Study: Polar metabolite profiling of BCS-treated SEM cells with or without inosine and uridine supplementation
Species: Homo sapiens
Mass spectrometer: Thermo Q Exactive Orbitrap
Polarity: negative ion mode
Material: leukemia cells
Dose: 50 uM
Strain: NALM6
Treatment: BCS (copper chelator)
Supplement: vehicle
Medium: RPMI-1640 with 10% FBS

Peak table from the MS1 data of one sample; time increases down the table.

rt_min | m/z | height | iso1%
0.10 | 365.994 | 3.0e4 | -
0.12 | 194.047 | 2.8e4 | -
0.14 | 276.932 | 2.6e4 | -
0.16 | 127.053 | 3.1e4 | -
0.18 | 170.029 | 2.9e4 | -
0.18 | 126.906 | 2.9e4 | -
0.20 | 196.904 | 2.6e4 | -
0.22 | 163.114 | 4.2e5 | 12
0.22 | 139.011 | 2.9e4 | -
0.22 | 249.150 | 2.8e4 | -
0.24 | 219.176 | 3.4e5 | -
0.24 | 327.309 | 5.0e4 | -
0.26 | 83.025 | 1.6e5 | -
0.26 | 107.037 | 1.1e5 | -
0.26 | 132.058 | 9.0e4 | -
0.26 | 110.037 | 3.4e4 | -
0.26 | 249.977 | 3.3e4 | -
0.26 | 111.058 | 3.2e4 | -
0.26 | 200.987 | 3.1e4 | -
0.28 | 132.931 | 3.7e4 | -
0.30 | 197.978 | 3.4e4 | -
0.30 | 269.101 | 3.2e4 | -
0.32 | 138.021 | 6.1e5 | -
0.32 | 190.017 | 3.2e4 | -
0.34 | 128.037 | 8.3e5 | -
0.34 | 394.938 | 3.2e4 | -
0.34 | 127.041 | 2.8e4 | -
0.36 | 202.002 | 2.6e4 | -
0.38 | 125.902 | 4.2e4 | -
0.38 | 694.960 | 2.9e4 | -
0.40 | 144.032 | 3.9e4 | -
0.40 | 169.027 | 2.8e4 | -
0.42 | 170.998 | 3.1e4 | -
0.44 | 128.037 | 8.1e5 | -
0.46 | 297.917 | 2.7e4 | -
0.50 | 187.135 | 3.2e4 | -
0.50 | 168.083 | 2.9e4 | -
0.50 | 199.008 | 2.8e4 | -
0.52 | 128.037 | 7.7e5 | -
0.52 | 130.042 | 3.0e4 | -
0.52 | 197.098 | 2.6e4 | -
0.54 | 139.011 | 3.3e4 | -
0.54 | 200.003 | 2.9e4 | -
0.56 | 112.989 | 9.6e4 | -
0.56 | 139.977 | 2.6e4 | -
0.58 | 89.024 | 3.9e5 | -
0.60 | 767.547 | 2.6e4 | -
0.62 | 229.959 | 2.7e4 | -
0.64 | 529.462 | 8.2e4 | 45
0.64 | 124.005 | 3.6e4 | -
0.64 | 312.008 | 2.8e4 | -
0.68 | 89.024 | 4.0e5 | -
0.68 | 237.077 | 2.7e4 | -
0.70 | 199.135 | 2.9e4 | -
0.70 | 190.037 | 2.8e4 | -
0.72 | 128.037 | 8.1e5 | -
0.72 | 141.022 | 5.0e4 | -
0.72 | 183.104 | 2.8e4 | -
0.74 | 112.989 | 9.4e4 | -
0.80 | 112.989 | 1.0e5 | -
0.82 | 148.053 | 6.0e4 | -
0.86 | 199.098 | 3.4e4 | -
0.86 | 227.130 | 2.6e4 | -
0.86 | 130.994 | 2.6e4 | -
0.88 | 138.021 | 6.2e5 | -
0.90 | 128.037 | 7.5e5 | -
0.90 | 394.986 | 3.5e4 | -
0.90 | 473.282 | 2.6e4 | -
0.92 | 112.989 | 1.0e5 | -
0.92 | 130.052 | 2.7e4 | -
0.92 | 139.011 | 2.6e4 | -
0.94 | 94.984 | 2.9e4 | -
1.04 | 106.042 | 2.4e5 | -
1.04 | 141.022 | 4.0e4 | -
1.04 | 163.063 | 3.7e4 | -
1.06 | 128.037 | 7.1e5 | -
1.08 | 112.989 | 1.0e5 | -
1.08 | 124.005 | 3.0e4 | -
1.10 | 179.996 | 3.1e4 | -
1.10 | 155.019 | 2.8e4 | -
1.14 | 186.105 | 3.2e4 | -
1.16 | 141.022 | 4.8e4 | -
1.16 | 259.921 | 3.8e4 | -
1.16 | 152.048 | 2.8e4 | -
1.18 | 106.042 | 5.1e5 | -
1.18 | 83.025 | 1.7e5 | -
1.18 | 132.058 | 1.2e5 | -
1.18 | 107.037 | 9.4e4 | -
1.18 | 145.053 | 9.2e4 | -
1.18 | 91.030 | 7.7e4 | -
1.18 | 148.053 | 7.2e4 | -
1.18 | 121.053 | 6.8e4 | -
1.18 | 120.058 | 6.6e4 | -
1.18 | 136.053 | 5.8e4 | -
1.18 | 130.042 | 5.6e4 | -
1.18 | 163.064 | 5.4e4 | -
1.18 | 110.037 | 5.2e4 | -
1.18 | 118.042 | 4.4e4 | -
1.18 | 124.053 | 4.3e4 | -
1.18 | 150.068 | 4.0e4 | -
1.18 | 133.053 | 3.8e4 | -
1.18 | 122.037 | 3.7e4 | -
1.18 | 82.041 | 3.5e4 | -
1.18 | 111.058 | 3.0e4 | -
1.18 | 283.191 | 2.9e4 | -
1.20 | 128.037 | 7.2e5 | -
1.20 | 112.989 | 1.2e5 | -
1.20 | 124.005 | 3.2e4 | -
1.20 | 227.185 | 2.8e4 | -
1.20 | 197.978 | 2.7e4 | -
1.22 | 169.015 | 2.7e4 | -
1.22 | 299.259 | 2.7e4 | -
1.24 | 270.207 | 2.8e4 | -
1.24 | 214.072 | 2.7e4 | -
1.24 | 126.987 | 2.6e4 | -
1.28 | 279.233 | 3.3e4 | -
1.28 | 77.970 | 3.0e4 | -
1.28 | 249.150 | 2.8e4 | -
1.28 | 309.916 | 2.8e4 | -
1.28 | 219.940 | 2.7e4 | -
1.28 | 200.987 | 2.6e4 | -
1.30 | 380.977 | 3.1e4 | -
1.30 | 88.040 | 3.0e4 | -
1.32 | 179.996 | 2.9e4 | -
1.32 | 325.166 | 2.8e4 | -
1.34 | 199.008 | 3.5e4 | -
1.34 | 313.238 | 2.6e4 | -
1.36 | 438.966 | 3.1e4 | -
1.36 | 198.987 | 2.6e4 | -
1.38 | 89.024 | 3.6e5 | -
1.40 | 161.047 | 2.9e4 | -
1.40 | 153.993 | 2.7e4 | -
1.42 | 394.944 | 2.8e4 | -
1.42 | 260.918 | 2.6e4 | -
1.44 | 297.917 | 2.9e4 | -
1.44 | 430.973 | 2.8e4 | -
1.44 | 309.101 | 2.7e4 | -
1.46 | 168.083 | 3.1e4 | -
1.46 | 368.317 | 3.0e4 | -
1.46 | 211.135 | 2.6e4 | -
1.48 | 112.989 | 9.1e4 | -
1.48 | 126.906 | 3.2e4 | -
1.48 | 249.150 | 3.0e4 | -
1.48 | 217.977 | 3.0e4 | -
1.50 | 164.990 | 4.3e4 | -
1.50 | 159.104 | 3.7e4 | -
1.50 | 169.015 | 2.8e4 | -
1.50 | 94.030 | 2.7e4 | -
1.52 | 143.036 | 3.6e4 | -
1.52 | 147.021 | 3.2e4 | -
1.52 | 163.016 | 2.9e4 | -
1.52 | 200.175 | 2.6e4 | -
1.54 | 186.114 | 4.1e4 | -
1.54 | 173.119 | 3.8e4 | -
1.54 | 200.003 | 3.4e4 | -
1.54 | 88.040 | 2.7e4 | -
1.56 | 138.021 | 6.7e5 | -
1.56 | 112.989 | 8.8e4 | -
1.56 | 288.975 | 2.9e4 | -
1.58 | 173.083 | 3.6e4 | -
1.58 | 151.995 | 2.8e4 | -
1.60 | 110.037 | 3.4e4 | -
1.60 | 130.042 | 2.8e4 | -
1.60 | 118.043 | 2.7e4 | -
1.60 | 139.053 | 2.6e4 | -
1.62 | 106.042 | 2.9e5 | -
1.62 | 107.037 | 5.0e4 | -
1.62 | 136.053 | 4.0e4 | -
1.62 | 163.063 | 3.8e4 | -
1.62 | 121.053 | 3.3e4 | -
1.62 | 380.906 | 3.2e4 | -
1.62 | 82.041 | 2.9e4 | -
1.64 | 124.005 | 4.0e4 | -
1.64 | 253.145 | 2.7e4 | -
1.66 | 171.001 | 3.2e4 | -
1.68 | 396.970 | 9.5e4 | -
1.68 | 394.938 | 4.7e4 | -
1.72 | 790.941 | 7.3e4 | -
1.72 | 241.145 | 2.9e4 | -
1.74 | 638.958 | 7.8e4 | 68
1.74 | 438.966 | 3.5e4 | -
1.76 | 410.996 | 1.3e5 | -
1.76 | 707.144 | 1.1e5 | -
1.78 | 596.962 | 5.2e4 | -
1.80 | 773.538 | 2.7e5 | -
1.80 | 465.305 | 1.3e5 | -
1.80 | 843.524 | 1.1e5 | -
1.80 | 797.536 | 8.8e4 | -
1.80 | 421.227 | 7.0e4 | -
1.82 | 835.535 | 5.6e5 | -
1.82 | 865.508 | 4.9e5 | 73
1.82 | 811.536 | 4.5e5 | -
1.82 | 106.042 | 2.8e5 | -
1.82 | 841.509 | 2.0e5 | -
1.82 | 151.981 | 1.5e5 | -
1.82 | 817.506 | 1.4e5 | -
1.82 | 869.535 | 1.3e5 | -
1.82 | 793.507 | 1.0e5 | -
1.83 | 484.306 | 8.0e5 | -
1.83 | 867.521 | 3.5e5 | -
1.83 | 768.552 | 3.2e5 | -
1.83 | 473.282 | 2.4e5 | -
1.83 | 626.273 | 1.9e5 | -
1.85 | 654.304 | 1.5e6 | 41
1.85 | 747.520 | 9.1e5 | -
1.85 | 819.522 | 6.5e5 | -
1.85 | 837.554 | 4.0e5 | -
1.85 | 81.046 | 4.0e5 | -
1.85 | 312.291 | 3.6e5 | -
1.85 | 793.548 | 3.6e5 | -
1.85 | 434.309 | 3.6e5 | -
1.85 | 774.540 | 3.5e5 | -
1.85 | 98.398 | 3.1e5 | -
1.85 | 858.527 | 2.8e5 | -
1.85 | 534.302 | 2.1e5 | -
1.85 | 845.579 | 1.9e5 | -
1.85 | 724.525 | 1.8e5 | -
1.85 | 862.560 | 1.7e5 | -
1.87 | 135.031 | 1.4e6 | -
1.87 | 532.032 | 4.5e5 | -
1.87 | 327.180 | 3.3e5 | -
1.87 | 738.510 | 3.0e5 | -
1.87 | 94.995 | 1.9e5 | -
1.89 | 265.148 | 1.3e6 | -
1.89 | 846.592 | 1.3e6 | -
1.89 | 722.516 | 1.1e6 | -
1.89 | 530.035 | 9.9e5 | -
1.89 | 818.558 | 8.3e5 | 53
1.89 | 268.983 | 6.2e5 | -
1.89 | 760.519 | 4.2e5 | -
1.91 | 842.561 | 1.2e6 | -
1.91 | 868.576 | 1.0e6 | -
1.91 | 810.533 | 9.8e5 | -
1.91 | 94.225 | 6.8e5 | -
1.91 | 284.259 | 4.5e5 | -
1.91 | 857.524 | 3.8e5 | -
1.93 | 812.547 | 7.7e5 | -
1.93 | 748.531 | 7.5e5 | -
1.93 | 332.174 | 4.6e5 | -
1.93 | 170.996 | 2.7e5 | -
1.95 | 281.249 | 8.9e5 | -
1.95 | 844.573 | 7.0e5 | -
1.95 | 838.565 | 5.2e5 | -
1.95 | 269.249 | 3.6e5 | -
1.97 | 337.012 | 1.2e6 | -
1.97 | 279.160 | 8.0e5 | -
1.97 | 836.549 | 7.7e5 | -
1.97 | 742.542 | 7.5e5 | -
1.97 | 749.536 | 6.0e5 | -
1.97 | 826.563 | 4.8e5 | -
1.97 | 182.029 | 4.8e5 | -
1.97 | 888.567 | 4.7e5 | -
1.99 | 151.982 | 1.8e6 | -
1.99 | 168.967 | 1.7e6 | -
1.99 | 878.977 | 1.5e6 | 49
1.99 | 326.188 | 1.4e6 | -
1.99 | 689.155 | 1.0e6 | -
1.99 | 382.998 | 9.8e5 | -
1.99 | 423.043 | 9.6e5 | -
1.99 | 834.532 | 8.9e5 | -
1.99 | 394.006 | 8.5e5 | -
1.99 | 750.549 | 7.4e5 | -
1.99 | 108.004 | 6.9e5 | -
1.99 | 289.024 | 6.9e5 | -
1.99 | 723.519 | 6.6e5 | -
1.99 | 269.131 | 5.0e5 | -
1.99 | 257.240 | 4.3e5 | -
1.99 | 410.000 | 4.0e5 | -
2.01 | 94.226 | 1.9e6 | -
2.01 | 94.113 | 1.7e6 | -
2.01 | 105.752 | 1.4e6 | -
2.01 | 409.984 | 1.3e6 | -
2.01 | 135.031 | 1.2e6 | -
2.01 | 426.987 | 1.2e6 | -
2.01 | 764.528 | 1.0e6 | -
2.01 | 179.018 | 1.0e6 | -
2.01 | 334.001 | 9.9e5 | -
2.01 | 763.208 | 8.9e5 | -
2.01 | 843.565 | 8.2e5 | -
2.01 | 316.011 | 6.9e5 | -
2.01 | 871.595 | 6.5e5 | -
2.01 | 391.024 | 5.6e5 | -
2.01 | 794.557 | 5.4e5 | -
2.01 | 764.567 | 5.3e5 | -
2.01 | 675.103 | 5.1e5 | -
2.01 | 154.964 | 5.0e5 | -
2.01 | 228.206 | 4.9e5 | -
2.01 | 164.019 | 4.8e5 | -
2.01 | 181.017 | 4.6e5 | -
2.03 | 735.174 | 1.6e6 | 29
2.03 | 423.233 | 1.3e6 | -
2.03 | 185.970 | 1.2e6 | -
2.03 | 94.753 | 1.2e6 | -
2.03 | 257.990 | 1.1e6 | -
2.03 | 422.765 | 1.1e6 | -
2.03 | 792.544 | 1.0e6 | -
2.03 | 410.978 | 1.0e6 | -
2.03 | 847.595 | 7.3e5 | -
2.03 | 506.978 | 5.4e5 | -
2.03 | 241.073 | 3.6e5 | -
2.05 | 305.019 | 1.6e6 | -
2.05 | 312.172 | 9.3e5 | -
2.05 | 150.016 | 8.0e5 | -
2.05 | 106.996 | 7.5e5 | -
2.05 | 241.218 | 7.2e5 | -
2.05 | 288.016 | 5.8e5 | -
2.05 | 224.166 | 5.0e5 | -
2.05 | 321.002 | 4.9e5 | -
2.05 | 744.558 | 4.5e5 | -
2.05 | 94.335 | 4.5e5 | -
2.05 | 184.961 | 4.2e5 | -
2.06 | 422.958 | 1.6e6 | -
2.06 | 199.171 | 1.6e6 | -
2.06 | 124.000 | 1.5e6 | -
2.06 | 251.096 | 1.3e6 | -
2.06 | 482.254 | 1.3e6 | 47
2.06 | 290.990 | 1.1e6 | -
2.06 | 122.992 | 1.0e6 | -
2.06 | 363.978 | 6.8e5 | -
2.06 | 94.336 | 5.5e5 | -
2.06 | 379.054 | 5.0e5 | -
2.06 | 277.991 | 4.8e5 | -
2.06 | 154.982 | 4.4e5 | -
2.06 | 230.995 | 4.4e5 | -
2.06 | 303.015 | 4.4e5 | -
2.06 | 269.212 | 4.4e5 | -
2.08 | 318.998 | 1.3e6 | -
2.08 | 336.021 | 1.1e6 | -
2.08 | 763.565 | 1.1e6 | -
2.08 | 547.962 | 1.1e6 | -
2.08 | 352.981 | 9.3e5 | -
2.08 | 848.606 | 9.0e5 | -
2.08 | 266.032 | 8.7e5 | -
2.08 | 721.159 | 7.8e5 | -
2.08 | 225.011 | 5.8e5 | -
2.08 | 869.580 | 5.0e5 | -
2.10 | 350.014 | 1.4e6 | -
2.10 | 426.999 | 1.2e6 | -
2.10 | 229.987 | 1.1e6 | -
2.10 | 289.980 | 7.5e5 | -
2.10 | 798.253 | 7.1e5 | -
2.10 | 135.987 | 6.4e5 | -
2.10 | 110.992 | 6.2e5 | -
2.10 | 348.038 | 5.4e5 | -
2.12 | 498.289 | 5.9e5 | -
2.12 | 147.031 | 5.7e5 | -
2.12 | 528.272 | 5.5e5 | -
2.14 | 171.140 | 1.6e6 | -
2.14 | 289.102 | 1.5e6 | -
2.14 | 423.224 | 9.6e5 | -
2.14 | 379.200 | 9.5e5 | -
2.14 | 870.590 | 8.9e5 | -
2.14 | 448.306 | 5.0e5 | -
2.14 | 849.610 | 4.0e5 | -
2.14 | 117.021 | 3.9e5 | -
2.14 | 269.139 | 3.2e5 | -
2.16 | 210.042 | 1.2e6 | -
2.16 | 205.160 | 1.0e6 | -
2.16 | 757.099 | 4.4e5 | -
2.16 | 213.150 | 4.3e5 | -
2.16 | 768.554 | 3.4e5 | -
2.16 | 294.179 | 3.2e5 | -
2.16 | 94.995 | 3.2e5 | -
2.16 | 88.988 | 3.1e5 | -
2.16 | 267.160 | 3.1e5 | -
2.18 | 682.014 | 1.6e6 | 36
2.18 | 221.083 | 6.8e5 | -
2.18 | 185.119 | 4.4e5 | -
2.18 | 765.531 | 3.9e5 | -
2.18 | 177.093 | 3.6e5 | -
2.18 | 805.448 | 3.5e5 | -
2.20 | 629.341 | 4.7e5 | -
2.20 | 201.114 | 4.3e5 | -
2.20 | 717.394 | 3.3e5 | -
2.20 | 254.698 | 2.9e5 | -
2.20 | 335.088 | 2.1e5 | -
2.22 | 346.050 | 1.2e6 | 16
2.22 | 334.095 | 8.3e5 | -
2.22 | 673.369 | 5.7e5 | -
2.22 | 378.959 | 3.5e5 | -
2.22 | 226.036 | 2.6e5 | -
2.22 | 584.357 | 2.1e5 | -
2.22 | 138.003 | 1.9e5 | -
2.24 | 212.076 | 1.6e6 | -
2.24 | 236.039 | 3.9e5 | -
2.24 | 211.098 | 3.9e5 | -
2.26 | 129.094 | 1.7e6 | -
2.26 | 297.171 | 2.9e5 | -
2.26 | 348.001 | 2.5e5 | -
2.26 | 410.001 | 1.5e5 | -
2.27 | 171.104 | 1.3e6 | -
2.27 | 302.060 | 6.9e5 | -
2.27 | 276.011 | 5.8e5 | -
2.27 | 340.203 | 4.2e5 | -
2.27 | 526.165 | 3.9e5 | -
2.27 | 277.010 | 3.4e5 | -
2.27 | 585.314 | 3.3e5 | -
2.27 | 159.104 | 2.5e5 | -
2.27 | 237.125 | 2.0e5 | -
2.29 | 106.042 | 1.5e6 | -
